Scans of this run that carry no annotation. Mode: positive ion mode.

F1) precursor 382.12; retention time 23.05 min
167.008	2
175.185	3
188.009	2
201.078	7
219.198	3
237.264	7
319.250	3
320.323	3
326.292	3
329.212	4
336.155	7
337.130	2
338.290	10
346.226	6
347.022	100
349.970	3
363.290	5
364.113	41
365.117	15

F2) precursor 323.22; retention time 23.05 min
98.908	4
195.013	3
211.183	2
221.258	4
251.221	2
263.290	3
277.171	4
278.291	4
281.035	2
287.098	6
291.029	2
294.995	4
305.154	100
306.078	5

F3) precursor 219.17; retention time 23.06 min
109.014	6
121.085	19
123.118	8
135.048	15
137.029	8
145.049	18
147.033	9
149.046	14
158.963	14
161.055	19
163.081	35
173.017	20
174.062	5
175.045	6
176.186	6
177.105	35
189.003	9
189.895	7
191.135	8
201.135	79
202.086	8
203.109	100

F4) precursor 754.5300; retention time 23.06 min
411.123	7
460.051	7
487.954	3
549.379	15
571.227	23
576.364	4
604.237	5
630.031	3
662.262	3
663.593	7
667.766	5
679.938	4
695.279	100
709.325	4
710.103	8
718.247	5
727.468	5
735.743	6
736.247	13
736.841	31
742.063	11
744.545	6

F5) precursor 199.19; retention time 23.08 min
68.980	19
80.876	10
82.944	12
84.086	10
92.972	8
93.941	10
94.977	8
96.945	9
99.939	11
107.061	11
138.954	16
140.023	8
153.107	29
154.050	9
157.147	31
163.155	17
167.178	15
171.194	28
177.837	8
181.104	100
182.097	11
184.138	18

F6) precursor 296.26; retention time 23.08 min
121.000	5
141.113	7
155.995	5
183.180	6
196.211	3
219.045	3
224.224	6
236.044	3
237.146	3
243.259	5
250.255	4
251.271	3
252.141	4
260.262	4
261.081	24
264.264	3
268.217	7
269.219	4
278.205	70
279.180	100
281.024	5
287.356	3

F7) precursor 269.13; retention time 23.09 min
104.981	12
118.957	6
131.026	14
133.022	8
134.883	16
148.992	95
159.179	7
163.147	30
173.097	13
177.077	19
187.099	27
189.171	11
209.241	8
213.068	7
215.113	17
223.058	11
233.099	27
237.179	7
240.936	17
251.111	100
252.120	10
253.113	7

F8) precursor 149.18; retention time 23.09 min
73.040	7
91.073	16
93.082	87
106.917	78
108.077	61
119.876	4
131.107	100
133.005	14
134.127	79

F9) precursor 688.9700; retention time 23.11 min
273.199	15
324.279	22
401.308	23
417.288	25
431.232	26
489.423	36
501.324	26
513.344	25
543.137	29
569.321	18
578.404	23
606.923	50
608.125	35
617.233	20
627.724	27
642.873	15
644.182	33
645.457	49
652.439	32
653.091	30
670.107	100
671.298	76

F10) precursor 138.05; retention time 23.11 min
68.936	10
82.017	8
96.010	100
110.069	32
119.925	28
121.089	9

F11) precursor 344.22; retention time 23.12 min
175.126	12
176.193	4
213.135	3
288.194	24
289.250	4
290.260	4
306.294	2
325.220	15
326.157	100
327.173	3

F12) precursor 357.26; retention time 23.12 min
158.980	4
203.953	5
237.167	5
239.901	4
241.997	6
245.080	4
257.053	5
273.125	6
275.215	4
276.116	4
283.784	5
287.101	5
297.189	12
298.302	4
311.108	12
312.344	7
315.200	12
321.115	12
327.164	7
329.284	7
339.098	100
339.854	11

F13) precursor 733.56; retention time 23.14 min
221.048	8
252.972	6
356.677	23
392.946	6
410.329	16
427.403	21
489.321	15
497.224	19
547.241	26
553.254	9
594.276	10
597.275	7
605.745	24
617.488	19
653.059	28
669.206	10
672.720	17
697.234	17
702.073	26
715.192	42
716.225	48
733.563	100

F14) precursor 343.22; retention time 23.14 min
118.971	3
133.140	2
169.129	2
175.096	16
176.102	7
211.177	5
288.270	27
289.314	14
306.194	3
307.181	3
324.199	100
325.147	55

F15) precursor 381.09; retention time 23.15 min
236.208	2
241.266	3
255.260	4
257.056	4
259.031	2
277.183	6
289.290	4
309.193	5
311.387	3
312.991	3
317.335	3
321.362	14
325.323	2
327.129	3
334.828	6
335.343	4
337.209	6
340.157	4
345.381	9
353.183	8
362.190	13
363.125	100

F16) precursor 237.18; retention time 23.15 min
99.060	7
126.988	9
128.971	7
133.033	19
143.093	3
145.185	3
150.969	4
155.154	3
163.214	2
167.105	6
177.003	25
177.931	11
181.050	3
191.223	11
195.187	8
195.920	4
201.120	8
205.247	4
209.146	7
219.043	100
220.227	8
237.182	42

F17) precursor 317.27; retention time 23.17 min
158.969	3
175.156	4
189.149	3
205.175	5
206.988	4
213.159	3
215.121	4
220.142	10
223.114	4
243.200	4
245.281	4
247.096	4
253.220	9
257.068	9
271.156	27
275.194	10
281.202	14
289.109	6
290.016	4
299.120	100
300.120	10
302.075	3

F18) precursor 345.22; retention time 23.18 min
119.023	3
133.162	2
175.114	11
176.215	9
213.073	5
217.264	4
217.990	3
226.286	3
239.267	2
280.869	2
288.215	28
289.221	31
291.097	2
299.148	4
301.088	6
302.241	4
309.315	6
313.135	5
317.136	4
326.287	100
327.101	95
328.056	3

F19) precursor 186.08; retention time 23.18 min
79.987	2
86.064	3
98.054	5
107.865	2
124.125	2
126.102	27
127.001	6
130.099	4
138.155	8
143.982	38
158.186	5
168.043	100
171.034	4

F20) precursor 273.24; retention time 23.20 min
187.122	7
188.147	6
190.854	5
195.019	8
201.096	7
202.123	7
213.152	15
214.077	13
215.017	12
227.189	14
228.196	12
229.014	16
230.228	6
231.160	22
232.074	5
237.119	11
241.100	6
245.140	18
246.203	11
255.183	100
258.199	9
259.220	7

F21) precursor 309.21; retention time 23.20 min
115.047	5
159.102	4
160.985	8
163.094	7
181.139	4
218.987	3
221.019	41
231.288	5
236.904	4
248.940	4
253.069	63
263.238	11
267.312	6
273.011	14
274.095	4
276.998	46
281.184	15
282.056	7
290.153	7
291.147	100
292.033	17
295.281	4

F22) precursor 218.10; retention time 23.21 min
125.917	35
134.133	6
138.030	17
140.066	14
146.113	14
158.136	16
161.209	14
162.085	9
168.006	95
172.139	15
173.168	11
174.083	7
175.187	12
176.021	41
176.993	42
185.968	54
189.084	27
190.048	36
199.193	12
200.014	100
201.192	13
203.212	18

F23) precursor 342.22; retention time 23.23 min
175.085	14
211.104	4
288.186	29
297.285	6
306.242	3
324.214	100
325.266	2

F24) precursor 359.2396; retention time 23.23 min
191.120	4
232.261	5
234.055	4
246.266	5
249.292	4
262.045	8
271.150	4
276.315	4
287.226	7
298.183	4
299.194	5
300.237	9
305.283	5
313.107	16
314.281	7
315.147	9
323.150	9
327.211	17
331.223	5
340.248	17
341.178	100
342.075	23

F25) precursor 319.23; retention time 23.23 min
183.118	5
217.073	7
220.162	10
221.055	5
223.210	6
241.123	9
243.189	5
245.105	6
255.197	7
259.147	12
260.052	5
261.182	5
269.313	6
270.942	5
273.211	11
275.230	6
283.072	13
287.072	7
291.194	18
292.134	6
301.144	100
302.267	5

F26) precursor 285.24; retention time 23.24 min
185.195	6
189.191	5
201.175	5
203.159	7
211.189	8
221.044	82
225.203	6
226.139	5
226.966	6
228.921	25
236.270	4
239.040	14
240.104	4
240.974	16
243.125	17
249.200	85
253.016	6
257.153	32
258.033	8
267.032	100
268.047	24
269.846	6

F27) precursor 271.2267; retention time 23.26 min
129.133	2
164.990	3
171.091	6
177.227	3
183.073	4
191.170	2
196.908	2
201.198	3
211.173	6
212.223	3
214.968	3
217.237	9
225.021	5
227.080	5
228.036	3
228.887	6
230.212	3
235.172	55
239.108	2
243.080	9
253.107	100
254.213	4

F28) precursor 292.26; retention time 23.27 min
187.171	2
202.096	5
219.249	100
224.071	2
232.075	6
236.213	4
246.090	3
248.273	6
249.175	3
250.077	4
256.153	3
263.894	3
264.977	9
271.728	3
274.113	43
275.030	10
278.261	2

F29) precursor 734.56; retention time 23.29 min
301.019	27
393.704	12
436.527	8
443.398	15
477.446	6
488.928	26
491.124	7
522.047	9
540.342	18
590.712	7
599.037	14
617.026	7
636.335	13
672.451	26
680.307	22
686.036	11
690.394	22
691.141	20
696.745	13
703.183	18
715.912	42
716.716	100

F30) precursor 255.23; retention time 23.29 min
120.901	3
125.119	3
137.124	4
142.964	3
149.162	3
157.064	6
170.978	8
181.148	4
185.059	10
195.235	4
199.049	10
208.999	5
211.141	5
213.148	4
213.926	4
223.138	7
227.251	9
228.161	5
237.135	100
238.095	7
240.106	5
241.225	4

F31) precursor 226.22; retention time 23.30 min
83.104	3
94.997	6
109.052	3
121.071	3
124.978	3
127.945	7
134.918	5
142.126	5
151.881	3
153.889	3
156.157	7
166.034	4
167.119	4
170.212	6
182.008	3
184.188	9
184.991	8
190.092	6
191.133	96
208.038	28
209.189	100
217.102	4

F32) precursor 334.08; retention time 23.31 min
230.177	11
259.174	11
272.089	14
273.095	10
287.124	24
288.064	47
289.142	14
290.229	18
298.105	14
305.108	19
306.180	26
315.141	73
316.091	100
317.075	10

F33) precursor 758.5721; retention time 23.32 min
373.324	44
416.054	41
428.218	12
459.286	23
470.966	44
534.940	34
544.649	39
599.361	15
610.122	16
645.747	22
658.094	33
695.143	28
696.446	16
701.338	19
702.908	24
706.284	39
713.866	19
715.155	66
722.089	39
739.858	100
740.531	50
741.059	86

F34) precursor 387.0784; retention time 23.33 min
147.158	18
201.081	6
241.254	10
259.190	100
260.066	5
299.374	8
323.198	7
325.351	4
329.271	11
331.345	5
339.320	5
340.410	6
341.221	12
342.188	7
343.341	4
350.132	5
351.290	10
359.243	10
368.285	16
369.115	58
370.188	3
372.166	5

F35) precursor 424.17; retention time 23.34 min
278.199	33
322.080	21
323.182	16
332.224	12
337.924	14
347.046	15
363.183	22
364.419	17
377.286	13
378.149	17
378.934	35
379.850	28
387.197	36
388.222	11
389.207	15
392.022	28
395.089	16
397.193	11
404.984	33
405.753	54
406.317	100
407.059	44

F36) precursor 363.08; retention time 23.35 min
167.150	4
167.958	3
183.130	3
207.259	3
226.840	5
235.247	26
236.142	5
266.186	3
274.995	4
287.010	3
303.013	3
316.141	6
317.131	8
319.248	3
321.092	7
330.272	3
331.224	4
333.939	3
344.183	21
345.021	100
346.088	6
353.357	4

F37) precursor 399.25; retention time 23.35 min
124.922	3
142.927	2
199.097	27
225.064	2
243.164	3
297.056	2
299.069	100
353.115	5
363.073	3
381.095	19

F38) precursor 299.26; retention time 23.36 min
160.940	4
171.018	3
183.031	4
196.995	3
211.244	5
215.056	5
219.091	5
225.083	4
239.110	6
240.110	9
243.050	7
244.933	3
253.194	11
255.030	4
256.126	5
257.155	5
263.099	12
267.125	5
271.194	8
281.050	100
282.134	5
285.116	3

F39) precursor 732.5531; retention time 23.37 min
332.362	8
337.907	24
385.140	36
397.956	17
441.200	25
472.363	10
496.044	16
497.197	18
528.115	10
545.633	14
549.627	19
585.948	26
616.162	24
635.646	24
669.715	16
670.454	14
671.331	21
672.275	11
688.391	56
713.998	38
714.533	92
723.178	100

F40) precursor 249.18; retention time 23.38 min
137.042	4
165.184	2
189.179	3
193.077	100
203.071	2
205.160	2
207.150	4
220.098	2
221.125	3
231.061	15
232.087	3

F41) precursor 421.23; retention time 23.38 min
146.921	17
202.956	4
220.952	6
321.077	100
322.129	4
361.260	2
362.149	3
376.086	2
377.353	4
393.120	3
403.020	15
404.096	3

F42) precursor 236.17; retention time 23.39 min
94.924	3
121.068	3
123.108	4
135.086	4
161.946	3
166.147	3
168.074	5
169.820	4
176.185	9
177.068	7
179.135	30
180.033	100
190.097	7
193.058	4
194.098	10
194.938	3
206.225	3
208.037	11
214.896	2
218.076	45
219.048	11
221.164	3

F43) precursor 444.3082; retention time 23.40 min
343.390	3
383.109	2
398.473	2
399.099	100
401.119	3
402.450	3
402.987	3
408.475	3
426.108	14
426.768	7
427.330	15

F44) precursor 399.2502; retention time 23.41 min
142.979	3
199.024	33
199.981	22
299.149	74
300.087	100
355.010	5
356.332	4
382.228	9
383.028	7

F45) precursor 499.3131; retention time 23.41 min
242.111	6
243.223	8
278.309	4
355.146	11
371.276	6
387.210	6
399.136	100
400.294	13
417.676	6
437.817	6
441.316	5
442.253	6
453.434	6
454.173	5
455.291	5
463.387	9
466.921	7
469.448	6
471.289	5
481.110	51
481.854	8
482.444	6

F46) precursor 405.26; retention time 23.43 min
170.982	2
214.152	1
231.064	1
259.236	2
292.253	2
293.051	33
294.260	5
305.062	5
325.138	1
333.925	2
345.241	2
359.183	3
360.216	2
361.008	2
362.320	2
369.193	4
373.102	1
377.192	1
378.046	3
387.062	20
387.974	1
405.256	100

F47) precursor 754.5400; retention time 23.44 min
333.246	2
349.084	4
411.221	3
416.447	2
441.142	6
476.784	2
498.253	6
551.816	4
560.007	3
571.399	12
604.314	5
685.284	3
695.410	100
708.502	4
710.161	3
710.872	9
711.553	5
736.404	5
737.153	3
745.518	12

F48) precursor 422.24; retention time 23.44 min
146.920	20
202.976	7
221.112	8
321.105	100
322.099	31
404.073	6
405.018	2

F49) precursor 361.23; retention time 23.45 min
145.049	5
215.227	5
234.254	7
248.041	21
249.053	87
250.269	6
263.114	8
279.918	5
289.263	4
292.127	6
301.153	5
315.204	13
317.066	14
318.262	5
319.235	6
320.329	5
325.115	12
329.103	6
333.135	8
342.353	12
343.073	100
344.192	13

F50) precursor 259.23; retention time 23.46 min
142.944	10
146.983	8
173.122	10
175.134	8
185.144	7
199.088	19
200.120	15
201.173	12
203.098	12
213.104	15
214.249	7
215.007	21
216.099	16
217.104	38
218.087	11
226.966	8
229.250	17
231.154	30
232.058	9
241.105	100
242.157	28
245.278	11

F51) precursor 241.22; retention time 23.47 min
108.888	3
135.143	6
138.938	2
143.041	2
153.117	2
171.020	3
185.229	3
191.124	40
195.137	5
199.080	6
209.167	100
213.064	3
223.089	15

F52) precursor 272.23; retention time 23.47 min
210.057	2
214.039	6
214.903	3
218.163	5
228.993	3
230.030	4
231.083	3
236.188	33
244.197	7
254.016	100
255.050	4

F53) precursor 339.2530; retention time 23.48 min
171.123	5
194.092	6
226.990	16
252.194	5
265.293	6
267.181	7
277.047	6
283.128	8
293.287	17
293.980	7
295.209	9
296.001	8
296.874	14
298.300	9
303.289	12
304.068	5
307.086	9
311.137	14
311.984	10
321.136	100
322.031	11
324.044	17

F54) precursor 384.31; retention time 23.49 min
134.047	6
165.127	9
227.080	16
241.020	7
242.005	8
244.955	13
272.034	30
277.256	9
289.180	9
320.122	9
325.141	6
330.184	13
338.115	32
338.935	18
341.297	12
348.315	24
349.057	10
352.169	12
355.231	6
365.367	7
366.079	100
367.195	17

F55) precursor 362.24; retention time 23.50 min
207.094	5
235.208	13
248.166	10
249.128	100
250.128	19
259.045	8
264.182	10
277.997	6
281.211	6
301.146	5
302.167	5
316.088	7
317.201	19
318.310	12
319.306	6
320.737	5
326.162	10
333.990	8
335.303	7
344.142	78
345.175	24
348.014	16

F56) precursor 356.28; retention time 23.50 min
173.889	2
188.242	3
201.163	3
224.156	3
226.968	100
229.116	2
256.205	3
272.266	2
282.169	3
296.968	6
301.130	3
311.317	3
312.152	7
313.014	3
314.126	8
315.299	6
320.248	4
328.029	6
329.290	6
337.369	3
338.097	46
338.943	43

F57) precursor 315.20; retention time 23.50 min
151.191	5
159.053	5
185.051	7
187.208	5
211.229	4
212.162	4
214.995	5
217.058	4
236.221	5
241.257	12
243.130	7
255.181	13
257.221	12
259.159	10
260.226	4
269.334	16
271.206	11
279.263	8
283.095	8
287.123	7
297.039	100
298.060	11

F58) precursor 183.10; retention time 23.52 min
88.917	32
95.061	42
101.138	4
105.040	2
109.059	2
121.024	33
123.106	3
124.047	4
139.004	4
141.000	8
141.813	20
147.100	4
154.974	7
165.027	100
166.166	4

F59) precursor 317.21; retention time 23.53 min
199.169	3
201.199	4
204.989	4
212.993	4
215.133	10
227.078	4
229.196	5
238.126	3
239.099	8
243.080	6
247.100	3
253.153	9
255.211	3
257.193	17
271.161	29
273.164	4
275.240	11
281.113	10
285.070	3
289.160	8
299.181	100
300.149	6

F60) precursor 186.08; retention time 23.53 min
80.985	3
97.998	2
107.977	2
109.029	4
111.876	2
114.102	4
116.042	3
126.059	29
126.932	6
130.059	7
137.968	9
140.118	4
143.981	27
156.081	4
158.105	8
168.023	100

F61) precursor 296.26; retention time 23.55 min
135.074	5
151.925	4
156.161	5
177.175	4
195.065	4
195.889	4
233.174	21
236.046	4
237.166	8
241.068	6
243.130	20
250.185	10
251.176	4
253.127	4
255.090	8
261.170	21
268.151	8
269.187	5
278.099	55
279.122	100
281.117	5
282.141	4

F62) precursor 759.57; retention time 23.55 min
277.208	25
372.902	52
382.040	22
387.228	53
413.183	48
418.130	55
476.697	28
559.362	23
568.507	100
605.176	38
616.405	64
636.217	60
649.335	36
678.198	64
688.457	24
695.314	29
701.803	57
715.105	92
721.555	64
722.967	41
741.429	89
741.982	97

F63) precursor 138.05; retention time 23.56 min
69.060	11
81.066	14
82.085	6
95.116	22
95.956	100
96.937	22
109.907	32
120.015	23
121.078	45

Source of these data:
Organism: Ircinia campana
Mass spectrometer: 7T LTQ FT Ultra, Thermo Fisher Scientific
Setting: near-shore hard bottom reef
Method: reverse phase LC, positive ESI, FT-ICR
Material: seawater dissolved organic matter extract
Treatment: exhalent seawater
Project: MetaboLights MTBLS281 - GNPS Sponge exhalent seawater contains a unique chemical profile of dissolved organic matter
Tags: Coral reef sea water
